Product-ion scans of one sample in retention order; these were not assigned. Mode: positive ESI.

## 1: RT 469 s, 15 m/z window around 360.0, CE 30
Mass	rel. int. [%]
55.055	9
57.071	37
67.055	15
69.071	17
71.086	25
75.027	12
79.055	5
80.948	9
81.070	20
83.086	15
85.102	13
90.977	24
91.058	11
93.037	95
95.086	29
97.101	15
107.053	12
109.032	10
109.101	18
111.117	6
123.117	12
137.132	7
158.964	7
226.952	10
266.982	8
267.268	11
323.277	11
341.304	25
342.308	6
345.318	27
346.321	7
353.266	100
354.269	27
355.069	6
355.278	7
358.367	14

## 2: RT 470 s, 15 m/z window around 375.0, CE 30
Mass	rel. int. [%]
55.055	9
57.071	32
59.032	9
61.011	17
67.055	11
69.070	24
71.086	18
73.048	18
75.027	29
77.042	51
79.022	20
80.948	22
81.070	18
82.945	10
83.086	16
88.076	11
89.060	9
90.977	12
91.058	84
93.037	100
95.016	10
95.086	17
97.101	15
105.074	24
109.101	18
119.089	10
147.064	10
167.055	15
195.122	9
329.323	73
330.327	20
343.338	82
344.342	24
355.069	10
357.355	45
358.357	11

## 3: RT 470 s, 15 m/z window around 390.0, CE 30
Mass	rel. int. [%]
55.055	6
57.071	17
67.055	5
69.070	10
71.086	21
75.027	5
80.948	10
81.070	9
83.086	10
89.060	7
93.037	11
95.086	10
97.101	6
107.053	18
109.101	9
123.117	6
149.023	100
149.045	4
150.027	9
167.034	16
167.055	12
169.035	6
195.123	7
197.201	14
377.354	9
385.332	8
389.329	6

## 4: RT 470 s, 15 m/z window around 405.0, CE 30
Mass	rel. int. [%]
51.941	8
55.055	10
57.071	19
61.011	7
64.978	6
67.055	10
69.070	16
71.086	13
75.027	18
77.042	16
80.948	27
81.070	16
83.086	11
89.060	9
90.977	7
91.058	22
93.037	52
93.070	8
95.016	6
95.086	19
97.101	10
101.060	7
107.053	100
109.101	15
111.117	8
117.073	19
147.065	17
149.023	9
167.055	17
169.035	10
183.050	9
195.123	8
313.292	6
399.349	88
400.350	37
401.345	15

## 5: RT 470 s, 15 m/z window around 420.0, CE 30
Mass	rel. int. [%]
55.055	11
57.071	61
64.978	11
67.055	12
69.071	17
71.086	86
75.027	8
80.948	25
81.070	13
82.946	10
83.086	12
85.102	57
89.060	23
90.977	11
91.058	11
93.037	30
95.086	19
97.101	13
107.053	38
107.086	11
109.101	12
117.073	11
119.086	100
120.089	9
123.080	8
127.148	17
133.085	9
149.023	77
167.055	16
237.079	26
239.149	18
253.042	9
413.268	36
413.366	8
414.270	14
417.345	9

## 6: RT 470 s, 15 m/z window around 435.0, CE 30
Mass	rel. int. [%]
55.055	27
57.071	66
64.978	29
67.055	30
69.071	52
71.086	36
74.097	20
80.949	63
81.071	45
83.086	33
89.060	100
90.977	96
91.058	20
93.037	68
95.086	49
97.102	30
98.985	28
107.053	51
109.102	53
111.117	20
119.085	27
121.101	25
123.117	31
133.086	55
164.984	24
167.055	26
185.030	19
226.951	41
237.080	42
239.148	78
313.274	25
399.348	25
428.379	29
429.260	22
429.318	47
430.375	20

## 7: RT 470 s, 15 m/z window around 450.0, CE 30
Mass	rel. int. [%]
55.055	25
57.071	64
59.061	48
64.978	49
67.055	23
69.070	39
71.086	46
74.097	18
80.948	69
81.070	42
83.086	34
85.102	39
89.060	64
90.977	25
91.058	42
93.037	44
95.086	58
97.065	18
97.102	27
109.101	44
121.101	19
133.086	38
149.023	100
167.033	25
167.056	20
182.951	24
198.185	18
239.095	19
239.147	53
282.279	19
428.132	83
443.334	71
444.336	19
445.159	45
449.357	22
450.367	22

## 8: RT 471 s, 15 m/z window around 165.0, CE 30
Mass	rel. int. [%]
51.941	27
56.943	15
67.936	17
72.045	27
72.938	27
81.070	29
83.086	15
89.071	34
90.948	38
90.977	14
93.037	14
93.070	16
95.049	18
95.086	17
96.938	14
104.964	38
107.086	23
108.958	15
109.065	40
109.101	16
114.948	15
119.951	23
122.974	39
123.080	32
132.958	63
134.072	17
137.059	16
149.023	19
150.969	21
153.091	17
157.018	20
158.017	19
158.154	27
163.039	40
163.111	100
165.091	15

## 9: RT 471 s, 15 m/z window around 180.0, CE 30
Mass	rel. int. [%]
51.941	33
67.936	18
73.029	18
81.070	19
83.930	14
88.022	14
93.070	18
95.086	28
102.948	24
105.034	21
107.086	15
109.065	14
109.101	15
114.948	16
116.966	39
119.086	13
119.951	36
121.101	19
123.080	31
123.117	15
130.982	29
132.102	19
132.959	49
137.096	17
144.997	17
149.023	28
150.951	16
159.013	100
160.013	13
161.009	15
163.977	39
173.079	16
177.956	35
178.107	21
179.107	17
180.101	16

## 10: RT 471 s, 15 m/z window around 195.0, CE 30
Mass	rel. int. [%]
55.055	26
57.071	50
67.055	21
69.071	69
74.097	86
81.070	43
83.086	28
85.065	17
89.060	44
93.037	20
93.070	26
95.049	24
95.086	41
97.065	22
100.076	30
107.086	27
109.065	20
109.101	37
111.081	16
111.117	36
119.086	26
121.101	31
123.080	29
123.117	21
132.959	19
135.080	17
135.117	24
137.096	27
139.111	52
156.998	40
167.070	28
172.993	22
187.009	100
191.143	27
194.117	20
195.174	39

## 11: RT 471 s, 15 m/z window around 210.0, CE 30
Mass	rel. int. [%]
51.941	7
53.039	6
57.071	15
67.055	6
69.070	10
80.948	15
81.070	11
83.086	7
88.076	6
93.037	6
93.070	8
95.049	12
95.086	12
107.086	7
109.101	8
121.101	8
123.080	7
141.000	17
149.023	22
158.027	13
160.916	30
163.977	6
171.014	21
174.932	11
175.904	10
177.956	9
186.969	36
187.008	10
188.948	15
191.143	7
191.972	7
201.024	41
202.963	100
207.138	6
209.116	12
209.153	15

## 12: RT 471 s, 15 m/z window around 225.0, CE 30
Mass	rel. int. [%]
53.039	11
55.055	9
57.071	17
67.055	9
69.071	15
79.055	7
81.070	16
83.086	11
85.065	8
90.977	100
91.058	8
93.037	10
93.070	20
95.049	24
95.086	19
97.065	8
107.086	10
109.065	9
109.101	12
119.085	8
121.101	9
123.080	10
135.116	7
141.000	17
158.964	9
165.054	7
171.014	8
185.029	24
187.009	8
201.024	12
215.040	33
219.046	13
219.174	9
223.132	8
224.128	16
225.042	21

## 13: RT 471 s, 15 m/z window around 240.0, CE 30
Mass	rel. int. [%]
51.941	7
55.055	7
57.071	29
58.066	13
67.055	9
69.071	12
71.086	8
73.047	6
81.070	15
83.086	9
89.060	10
91.058	16
93.070	7
95.086	17
97.065	6
97.101	7
107.086	7
109.101	11
121.101	6
123.081	7
123.117	8
135.081	5
201.024	9
208.883	8
209.117	7
218.868	8
223.063	25
226.894	26
231.035	8
235.169	15
236.878	6
237.079	100
237.148	15
238.080	23
239.073	9
239.126	6

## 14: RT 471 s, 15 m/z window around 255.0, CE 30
Mass	rel. int. [%]
51.941	27
55.055	23
57.071	71
67.055	26
67.935	15
69.071	39
71.086	29
79.055	15
81.070	48
83.086	34
85.065	14
88.076	15
90.977	17
93.037	16
93.070	15
95.086	44
97.065	14
97.101	23
98.984	33
107.086	17
109.101	27
119.086	14
121.101	22
149.023	25
209.116	25
215.039	20
218.868	43
219.874	14
220.883	14
233.153	15
237.112	15
245.050	20
249.184	100
250.189	19
251.126	26
253.141	17

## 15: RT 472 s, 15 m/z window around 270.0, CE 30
Mass	rel. int. [%]
51.941	48
55.055	30
57.071	100
67.055	29
67.936	23
69.071	47
70.066	26
71.086	65
72.938	15
79.055	14
81.070	42
83.086	40
85.065	15
85.102	29
88.076	48
93.037	19
93.070	18
95.086	61
97.065	13
97.102	27
102.091	13
106.086	25
107.086	18
109.101	43
121.102	19
123.080	14
123.117	25
208.883	17
218.868	98
219.874	28
220.885	54
236.878	32
256.263	17
265.179	16
265.251	17
267.121	17

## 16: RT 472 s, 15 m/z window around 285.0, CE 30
Mass	rel. int. [%]
51.941	35
55.055	32
57.071	71
67.055	25
67.935	20
69.071	61
71.086	34
72.938	22
80.948	20
81.070	51
83.086	44
88.076	31
93.037	25
95.086	60
97.065	19
97.101	30
102.948	50
107.085	22
109.101	40
111.117	19
121.101	23
123.117	21
135.116	23
149.023	59
208.882	35
218.868	83
219.871	20
220.884	77
226.894	26
236.878	31
242.247	21
281.295	22
282.278	83
283.259	49
284.295	100
285.300	19

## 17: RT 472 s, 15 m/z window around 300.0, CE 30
Mass	rel. int. [%]
51.941	29
55.055	31
57.071	86
67.055	29
69.071	50
71.086	34
80.050	78
80.948	38
81.070	43
83.086	36
90.977	52
93.037	34
93.070	21
95.086	53
97.101	21
107.085	22
109.101	34
121.102	27
123.080	19
123.117	23
135.116	17
149.023	24
208.883	22
218.868	100
219.869	27
220.885	33
226.893	42
236.878	30
254.888	31
268.905	33
276.873	18
282.278	27
286.047	19
293.173	24
295.114	17
299.061	40

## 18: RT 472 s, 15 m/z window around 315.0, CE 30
Mass	rel. int. [%]
55.055	5
57.071	22
59.032	10
61.011	13
67.055	6
69.071	12
71.086	14
73.047	12
75.027	22
77.042	68
79.021	23
81.070	7
83.086	11
85.102	7
91.058	84
93.037	100
94.036	4
95.016	8
95.086	8
97.101	13
105.073	26
109.101	5
111.117	7
119.089	10
133.104	7
147.120	6
209.117	10
218.868	6
237.112	9
301.291	4
309.202	7
310.308	6
313.273	26
314.277	6

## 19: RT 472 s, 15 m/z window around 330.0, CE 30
Mass	rel. int. [%]
57.071	8
61.011	6
69.070	7
71.086	7
73.047	5
75.027	40
77.042	10
81.070	7
83.086	6
91.058	11
91.755	6
93.037	100
95.086	8
98.984	10
105.073	5
109.102	6
322.920	5
325.292	37
326.294	10
328.340	16
329.324	4
330.335	10

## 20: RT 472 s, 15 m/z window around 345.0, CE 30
Mass	rel. int. [%]
57.071	7
59.032	19
61.011	18
69.071	5
71.086	6
73.047	20
75.027	36
77.042	44
79.021	11
83.086	6
91.058	49
93.037	60
97.102	8
105.073	21
111.117	5
119.089	8
133.104	4
145.104	6
147.120	5
329.323	100
330.326	29
331.324	7
343.338	14
344.341	4

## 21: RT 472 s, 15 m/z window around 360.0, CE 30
Mass	rel. int. [%]
55.055	10
57.071	42
64.978	7
67.055	16
69.071	12
71.086	28
75.027	13
80.948	16
81.070	21
83.086	18
85.102	16
90.977	9
91.058	10
93.037	77
94.036	7
95.086	32
97.101	11
107.052	12
107.086	6
109.032	8
109.101	25
121.101	8
123.081	6
123.117	12
137.132	5
266.982	9
267.268	13
323.278	16
341.305	32
342.308	8
345.317	12
353.266	100
354.269	35
355.071	6
355.272	13
358.366	15

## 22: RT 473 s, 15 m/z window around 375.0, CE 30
Mass	rel. int. [%]
57.071	27
61.011	14
64.978	9
67.055	12
69.071	22
71.086	23
73.047	21
75.027	30
77.042	65
79.021	20
80.948	24
81.070	19
82.945	9
83.086	17
88.076	9
89.060	12
90.977	13
91.058	80
93.037	100
95.016	11
95.086	21
97.102	18
105.073	23
109.101	16
111.117	9
129.054	9
147.065	14
167.055	14
195.122	15
329.323	49
330.325	11
343.339	42
344.340	14
355.070	12
357.353	29
368.387	14

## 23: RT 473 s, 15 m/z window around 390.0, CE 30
Mass	rel. int. [%]
57.071	20
67.055	7
69.071	12
71.086	22
75.027	5
77.042	5
80.948	8
81.070	10
83.086	9
89.060	6
90.977	5
93.037	15
95.086	13
97.102	5
107.052	17
109.101	6
111.117	4
123.117	4
149.023	100
150.026	8
167.034	17
167.055	14
169.035	6
195.123	6
197.202	16
198.186	4
377.352	10
385.334	6
389.326	4

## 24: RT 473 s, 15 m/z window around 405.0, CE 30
Mass	rel. int. [%]
55.055	11
57.071	18
61.011	9
64.978	12
67.055	11
69.070	22
71.086	17
75.027	19
77.042	18
80.948	25
81.070	17
83.086	12
85.102	8
89.060	16
90.977	12
91.058	14
93.037	52
95.086	21
97.102	9
107.053	100
107.086	8
109.101	12
117.073	20
121.101	12
123.117	9
147.065	13
149.023	8
167.055	16
169.035	8
183.050	8
195.122	10
398.352	9
399.306	12
399.349	96
400.351	45
401.347	19

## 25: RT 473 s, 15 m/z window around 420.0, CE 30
Mass	rel. int. [%]
55.055	11
57.071	70
59.061	9
64.978	11
67.055	10
69.071	24
71.086	84
75.027	12
80.948	31
81.070	16
83.086	10
85.102	53
89.060	21
90.977	24
93.037	27
95.086	16
97.065	10
97.102	10
107.053	36
109.102	22
117.073	11
119.086	100
123.117	9
127.148	13
133.086	13
149.023	75
167.055	20
171.014	9
216.923	13
237.078	27
239.149	22
253.043	14
365.166	12
413.267	45
414.270	12
417.344	12

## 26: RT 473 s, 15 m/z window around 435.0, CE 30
Mass	rel. int. [%]
55.055	29
57.071	55
59.061	16
64.978	34
67.055	20
69.071	50
71.086	47
80.948	100
81.070	36
82.945	41
83.086	40
89.060	96
90.977	93
91.755	19
93.037	53
95.086	61
97.065	19
97.101	40
107.053	61
107.086	17
109.101	42
111.117	18
121.101	25
123.117	25
133.086	45
158.964	19
164.984	16
167.055	17
226.951	34
237.079	38
239.149	83
399.347	21
419.335	17
428.380	25
429.260	36
429.318	34

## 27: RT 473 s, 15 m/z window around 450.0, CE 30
Mass	rel. int. [%]
55.055	30
57.071	60
59.061	43
64.978	43
67.055	23
69.070	51
71.086	50
79.055	17
80.948	83
81.070	44
82.945	30
83.086	37
85.102	49
89.060	72
90.977	30
91.058	43
93.037	42
95.086	60
97.065	19
97.101	37
107.086	22
109.101	45
119.086	25
123.117	21
133.086	54
149.023	100
167.033	23
239.093	21
239.149	54
336.807	18
359.028	21
428.135	99
435.367	21
443.335	70
445.161	62
446.164	22

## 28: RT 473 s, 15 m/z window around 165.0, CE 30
Mass	rel. int. [%]
51.941	28
56.943	13
67.935	20
72.045	26
72.938	26
81.070	26
89.071	32
90.948	40
93.037	14
93.070	15
95.049	17
95.086	17
96.938	16
104.964	51
107.086	23
108.959	15
109.065	41
109.101	14
114.948	19
119.951	29
122.974	48
123.080	32
132.958	67
134.072	17
146.974	16
149.023	21
150.969	21
153.091	16
157.018	23
158.017	19
158.154	28
163.039	42
163.111	100
163.977	18
164.115	16
165.091	13

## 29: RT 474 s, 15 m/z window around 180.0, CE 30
Mass	rel. int. [%]
51.941	35
58.066	16
67.935	18
73.029	18
81.070	26
83.930	18
88.022	15
91.055	14
95.086	29
96.938	14
102.948	28
105.034	23
107.086	19
109.101	17
114.948	16
116.966	38
119.085	16
119.951	37
121.101	21
123.080	39
130.982	29
132.102	20
132.959	53
137.096	16
144.997	19
149.023	31
150.951	16
159.013	100
161.009	14
163.977	42
172.993	15
173.078	22
177.956	31
178.107	20
179.106	15
180.100	18

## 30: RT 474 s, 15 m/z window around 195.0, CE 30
Mass	rel. int. [%]
55.055	31
57.071	47
67.055	22
69.071	74
71.050	21
74.097	83
81.070	40
83.086	30
85.065	20
89.060	44
93.037	26
93.070	24
95.050	32
95.086	58
100.076	27
107.086	37
109.065	23
109.101	37
111.117	39
119.086	25
121.101	35
123.080	28
132.959	20
133.101	20
135.044	21
135.117	21
137.096	30
139.111	55
156.998	54
167.070	26
172.993	27
187.009	100
191.143	25
193.120	19
194.118	32
195.174	41

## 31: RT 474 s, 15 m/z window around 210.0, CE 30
Mass	rel. int. [%]
57.071	14
67.055	5
69.070	8
80.948	14
81.070	8
88.076	6
93.037	5
93.070	6
95.049	12
95.086	11
97.065	5
107.086	7
109.101	7
121.101	6
123.081	5
141.000	18
149.023	20
156.998	5
158.027	10
160.916	24
163.977	7
171.014	25
174.932	9
175.904	10
177.956	9
186.969	38
187.008	11
188.948	13
191.972	6
192.961	5
201.024	35
202.024	6
202.963	100
207.137	5
209.116	10
209.153	11

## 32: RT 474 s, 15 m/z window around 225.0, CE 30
Mass	rel. int. [%]
53.039	11
55.055	10
57.071	22
67.055	11
69.071	17
79.055	11
81.070	22
83.086	14
85.065	8
90.977	100
93.037	13
93.070	17
95.049	26
95.086	23
97.065	8
105.070	8
107.086	10
109.065	9
109.101	14
119.086	8
121.101	13
123.080	9
141.000	20
158.963	8
165.055	10
171.014	11
185.029	29
187.009	11
192.962	8
201.024	14
215.040	36
219.046	17
219.173	9
224.128	20
225.042	22
225.110	7

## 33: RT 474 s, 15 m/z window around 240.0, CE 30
Mass	rel. int. [%]
51.941	7
55.055	9
57.071	31
58.066	14
67.055	10
69.070	13
71.086	12
81.070	17
83.086	13
89.060	7
91.058	20
93.037	10
93.070	7
95.086	19
107.052	7
107.086	8
109.101	11
119.086	6
121.101	9
123.080	6
123.117	8
135.080	7
135.117	6
201.024	9
208.883	10
209.117	8
218.868	11
223.063	30
226.893	29
231.034	12
235.169	15
236.878	7
237.079	100
237.147	17
238.080	22
239.077	11

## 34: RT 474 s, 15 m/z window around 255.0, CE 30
Mass	rel. int. [%]
51.941	35
55.055	19
57.071	79
67.055	27
69.071	44
71.086	34
79.055	16
81.070	45
83.086	37
85.065	17
85.101	16
88.076	16
90.977	20
93.037	25
93.070	18
95.086	58
97.065	17
97.102	24
98.984	33
107.086	21
109.102	30
111.044	18
121.101	24
123.080	17
123.117	18
149.024	28
209.117	33
215.041	30
218.868	38
219.874	16
220.884	16
245.051	22
249.184	100
250.187	18
251.126	24
253.140	20

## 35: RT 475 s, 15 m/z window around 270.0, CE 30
Mass	rel. int. [%]
51.941	50
55.055	30
57.071	100
67.055	30
67.935	22
69.070	45
70.066	28
71.086	65
72.938	17
81.070	59
83.086	41
85.102	32
88.076	53
93.037	20
93.070	16
95.086	65
97.065	15
97.101	24
106.086	34
107.086	20
109.102	43
111.117	17
119.085	15
121.101	21
123.117	22
133.101	15
135.117	16
208.883	18
218.868	94
219.871	32
220.884	55
221.884	16
236.878	35
256.263	19
265.179	15
267.118	17

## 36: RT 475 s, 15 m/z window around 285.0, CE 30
Mass	rel. int. [%]
51.941	29
55.055	32
57.071	75
67.055	32
67.935	20
69.070	60
71.086	33
72.938	21
80.948	21
81.070	44
83.086	53
85.102	22
88.076	36
93.037	20
93.070	21
95.086	62
97.065	18
97.101	33
102.948	48
109.101	39
121.101	22
123.117	20
149.023	65
208.883	38
218.868	85
219.869	27
220.884	82
221.885	20
226.895	28
236.879	28
242.248	24
248.878	18
282.222	21
282.278	91
283.263	48
284.295	100

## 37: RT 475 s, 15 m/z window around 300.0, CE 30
Mass	rel. int. [%]
51.941	32
55.055	26
57.071	86
67.055	26
69.070	41
71.086	31
80.050	98
80.948	35
81.070	57
83.086	37
85.101	17
88.076	22
90.977	58
93.037	26
93.070	23
95.086	64
97.101	22
107.085	20
109.101	44
119.086	18
121.102	28
123.080	18
123.117	21
149.023	25
218.868	100
219.872	24
220.885	34
226.893	39
236.878	33
237.111	19
268.904	18
279.231	18
282.279	22
293.173	27
295.114	18
299.062	35

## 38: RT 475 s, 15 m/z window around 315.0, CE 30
Mass	rel. int. [%]
55.055	4
57.071	15
59.032	18
61.011	19
62.990	4
67.055	5
69.070	9
71.086	11
73.047	16
75.027	27
77.042	73
79.021	25
81.070	5
83.086	10
85.102	6
91.058	80
93.037	100
94.036	5
95.016	9
95.034	4
95.086	5
97.101	11
105.073	29
111.117	7
119.089	11
133.104	7
147.120	5
161.135	4
209.117	5
237.112	5
301.292	5
313.273	15

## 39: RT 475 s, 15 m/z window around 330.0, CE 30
Mass	rel. int. [%]
57.071	12
59.032	7
69.071	5
71.086	6
75.027	35
77.042	16
81.070	5
83.086	7
85.101	4
89.060	5
91.058	12
93.037	100
95.086	10
97.101	5
98.985	6
105.073	7
109.102	4
310.309	6
325.291	34
326.295	13
327.079	4
328.340	20
329.323	6
330.336	6

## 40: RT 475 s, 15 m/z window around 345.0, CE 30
Mass	rel. int. [%]
57.071	8
59.032	32
61.011	27
62.990	4
69.070	7
71.086	9
73.047	26
75.027	47
77.042	68
79.022	15
83.086	8
85.102	5
91.058	69
93.037	78
97.102	10
105.073	27
111.117	6
119.089	10
133.104	6
145.104	6
147.120	5
161.136	4
329.323	100
330.326	30
331.325	7
343.339	12

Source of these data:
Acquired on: Thermo Q Exactive Orbitrap
Sample: run type: standard; method: positive ion mode, C18 reversed phase; material: small molecule standard mixes; chromatography: Reversed phase; Thermo Hypersil GOLD aQ C18 (100 x 2.1mm,1.9um); sample source: standards (STD)
Data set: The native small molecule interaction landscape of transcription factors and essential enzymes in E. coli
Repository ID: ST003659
